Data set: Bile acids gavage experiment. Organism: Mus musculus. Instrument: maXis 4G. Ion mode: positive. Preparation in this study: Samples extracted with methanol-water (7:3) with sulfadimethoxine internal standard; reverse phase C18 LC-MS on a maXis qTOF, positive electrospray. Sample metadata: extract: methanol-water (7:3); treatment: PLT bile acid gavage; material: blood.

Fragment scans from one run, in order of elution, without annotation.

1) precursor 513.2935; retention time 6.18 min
104.1110	708
146.9814	54
184.0699	26
237.1204	25
244.0814	24
266.1899	34
311.2543	49
346.0182	25
415.2827	93
416.2819	56
447.1720	29
457.2309	999
458.2380	105
492.2912	24

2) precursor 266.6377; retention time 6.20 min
104.1097	394
131.0011	188
136.9323	168
149.0151	106
163.0204	119
172.9524	162
180.9606	224
184.0733	999
190.9626	202
198.9680	156
210.9202	181
216.9814	306
228.9754	243
258.0382	131

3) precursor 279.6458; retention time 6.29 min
86.1018	287
104.1103	190
125.0040	498
131.0044	101
154.9421	97
172.9538	158
180.9584	102
181.0269	237
184.0749	999
185.0766	106
190.9642	188
198.9668	126
216.9781	319
240.1003	412

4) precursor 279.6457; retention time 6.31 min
86.1023	150
104.1120	378
112.9933	112
125.0028	482
136.9345	187
154.9461	156
172.9547	188
181.0274	271
184.0728	999
185.0765	117
190.9656	414
216.9778	410
228.9796	236
240.1023	226

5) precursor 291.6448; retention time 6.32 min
104.1120	111
125.0030	406
136.9337	194
172.9556	223
184.0732	999
190.9639	653
192.9561	117
199.0692	102
202.0479	106
210.9696	191
216.9786	207
228.9787	413
240.0978	259
246.9885	206

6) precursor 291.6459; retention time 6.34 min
119.0889	136
136.9317	368
143.0887	87
154.9452	263
172.9535	166
184.0770	302
189.0506	81
190.9638	999
192.9554	144
213.9743	124
216.9803	188
228.9778	481
240.0983	144
246.9885	164

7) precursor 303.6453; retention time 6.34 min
136.9346	298
145.1040	118
154.9420	424
172.9547	354
184.0754	240
185.0805	145
190.9636	999
192.9617	231
208.9745	112
210.9705	167
216.9750	163
228.9793	410
240.1002	223
246.9860	310

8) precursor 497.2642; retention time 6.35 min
104.1136	21
164.0093	26
181.0883	21
184.0752	152
195.0017	79
337.2724	166
377.2628	40
439.2213	90
457.2305	999
458.2357	44
473.1980	265
474.1976	60
494.3324	43
495.3251	26

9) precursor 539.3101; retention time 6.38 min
86.1015	28
104.1113	491
146.9846	45
184.0759	53
240.1000	30
337.2721	65
473.1949	50
483.2464	999
484.2516	87
502.3274	99
503.3271	28
509.7742	30
520.3400	48
539.3130	130

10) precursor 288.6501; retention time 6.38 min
86.1011	108
102.0978	118
104.1103	448
125.0031	134
155.0009	89
184.0756	999
190.9635	117
198.9716	120
214.9413	194
216.9797	119
237.9912	134
240.0974	228
256.0038	307
274.0160	180

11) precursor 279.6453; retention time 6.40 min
104.1115	365
112.9943	150
125.0041	169
131.0043	94
149.0164	121
154.9443	85
172.9545	111
184.0748	999
185.0792	75
190.9634	255
198.9693	154
210.9701	89
216.9790	304
228.9790	250

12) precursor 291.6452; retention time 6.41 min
104.1108	476
105.0736	86
125.0023	130
136.9343	150
149.0155	142
154.9439	118
162.9487	102
172.9545	267
184.0736	999
190.9627	485
198.9684	106
216.9792	320
228.9786	318
258.0439	98

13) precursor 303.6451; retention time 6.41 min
104.1113	369
112.9952	122
125.0025	125
131.0019	85
136.9351	136
149.0142	177
172.9539	163
184.0742	999
190.9641	448
192.9562	96
210.9676	108
216.9789	356
228.9771	211
240.0977	110

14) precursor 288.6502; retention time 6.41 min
86.1025	125
104.1098	187
112.9938	121
125.0024	176
140.9856	94
154.9431	132
181.0246	119
184.0752	999
190.9630	278
198.9660	198
214.9403	186
216.9832	271
228.9771	158
240.0963	137

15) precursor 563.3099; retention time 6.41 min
86.0996	39
104.1112	999
184.0748	287
240.1033	56
361.2755	37
473.1954	90
497.1967	188
503.1870	109
507.2460	928
508.2474	117
520.3337	80
521.1967	64
544.3408	105
550.3235	66

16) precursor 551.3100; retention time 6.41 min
104.1115	999
184.0747	529
240.0950	90
473.2005	121
479.1821	201
497.1976	451
498.2028	133
499.2120	89
502.2625	82
502.3255	86
505.2285	75
520.3373	363
526.3290	124
549.2701	83

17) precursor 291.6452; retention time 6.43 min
91.0616	190
104.1109	448
125.0015	120
131.0043	159
136.9337	207
149.0140	136
154.9465	146
172.9524	212
184.0732	836
190.9655	999
192.9593	189
216.9795	289
228.9788	399
246.9865	219

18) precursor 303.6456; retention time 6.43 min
104.1122	280
105.0734	121
112.9937	146
125.0032	135
136.9339	210
184.0759	999
185.0777	173
190.9647	550
192.9581	188
198.9693	179
210.9660	133
216.9794	205
228.9802	514
246.9914	232

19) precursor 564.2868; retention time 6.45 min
104.1109	999
184.0758	939
207.9993	64
367.2056	76
463.2256	66
473.2091	102
479.1907	91
481.2285	236
497.1981	122
503.1830	121
507.2430	845
508.2488	198
522.2009	89
550.3191	66

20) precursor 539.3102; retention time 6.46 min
104.1122	520
146.9838	109
184.0739	310
337.2696	89
473.1976	51
480.4796	46
483.2476	999
484.2494	68
496.3317	33
497.1971	108
498.1911	43
498.5123	42
520.3488	38
537.2986	43

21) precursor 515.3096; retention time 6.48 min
86.1012	40
104.1110	154
146.9839	669
184.0747	64
239.2327	30
240.0991	167
241.1026	23
313.2719	658
314.2747	62
335.2507	24
459.2447	999
460.2480	68
478.2568	28
515.3123	43

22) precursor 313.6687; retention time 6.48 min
104.1112	93
112.9972	60
125.0016	123
154.9412	89
181.0278	65
184.0753	999
185.0767	85
190.9577	99
198.9663	62
216.9751	69
240.0984	410
241.1043	46
295.1927	180
296.1967	55

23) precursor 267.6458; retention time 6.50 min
86.1019	160
104.1119	168
125.0033	341
131.0028	55
136.9330	89
166.0634	55
172.9564	62
181.0302	72
184.0739	999
190.9637	180
198.9686	86
216.9771	246
228.9827	95
240.1003	67

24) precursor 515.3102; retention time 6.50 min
86.1024	91
104.1120	158
146.9841	929
181.0317	26
184.0728	127
240.0974	87
241.1028	38
313.2712	612
314.2753	96
335.2566	58
457.2302	26
459.2476	999
460.2494	53
467.2081	27

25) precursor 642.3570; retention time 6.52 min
106.0672	63
122.0655	100
140.0754	62
152.0721	215
188.0924	548
189.0961	78
206.1051	179
220.0381	179
294.0709	72
339.2882	999
340.2887	354
540.3122	135
541.3059	60
558.3188	225

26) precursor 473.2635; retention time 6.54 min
195.0042	42
308.9431	33
313.2727	251
314.2732	30
353.2672	25
364.9694	29
415.2194	135
433.2299	999
434.2283	37
449.1974	75
467.2094	66

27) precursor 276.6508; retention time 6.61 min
104.1118	220
125.0068	151
136.9361	121
149.0168	133
172.9543	166
184.0746	999
185.0783	168
190.9647	176
198.9690	168
210.9646	133
216.9821	280
228.9777	338
244.0286	90
246.9867	168

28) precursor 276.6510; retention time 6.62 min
86.1015	127
104.1107	102
112.9958	179
125.0023	137
162.9525	115
184.0737	999
190.9591	159
198.9667	125
210.9696	93
216.9792	345
228.9834	134
244.0193	102
246.9837	95
256.0016	118

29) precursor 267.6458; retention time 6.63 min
86.1014	97
104.1114	590
112.9953	178
125.0029	179
131.0047	232
136.9334	121
149.0145	180
167.0225	131
184.0748	999
190.9650	399
198.9688	154
216.9796	674
228.9776	190
246.9887	104

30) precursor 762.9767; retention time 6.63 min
104.1111	838
105.1139	26
184.0740	104
459.2488	114
460.2512	24
478.3217	43
496.3363	211
497.3428	70
515.3163	50
518.3184	999
519.2658	23
519.3249	189
520.3190	23
762.9764	63
